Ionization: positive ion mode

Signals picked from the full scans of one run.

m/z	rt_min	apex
257.928	12.07	2.6e5
238.935	12.07	1.8e5
141.983	12.07	1.5e5
370.735	12.12	7.5e5
154.990	12.12	6.9e5
303.050	12.12	6.8e5
186.981	12.12	6.5e5
362.222	12.12	6.1e5
172.977	12.12	4.5e5
266.938	12.12	4.0e5
279.945	12.12	3.7e5
180.990	12.12	3.0e5
329.927	12.12	2.8e5
235.980	12.12	2.3e5
171.993	12.18	3.3e5
306.999	12.18	3.1e5
183.988	12.18	2.5e5
191.978	12.18	2.5e5
209.660	12.18	1.9e5
208.944	12.18	1.7e5
225.987	12.23	1.0e6
226.012	12.23	6.9e5
245.993	12.23	4.9e5
258.886	12.23	4.2e5
167.012	12.23	3.5e5
158.003	12.23	3.2e5
461.363	12.23	2.9e5
235.154	12.23	2.8e5
379.869	12.23	2.5e5
180.159	12.23	2.5e5
185.115	12.23	1.9e5
238.918	12.23	1.8e5
204.967	12.28	1.0e6
154.990	12.28	7.5e5
197.993	12.28	4.9e5
262.050	12.28	3.5e5
202.078	12.28	2.7e5
173.030	12.28	2.4e5
163.133	12.28	2.2e5
392.749	12.33	1.3e6
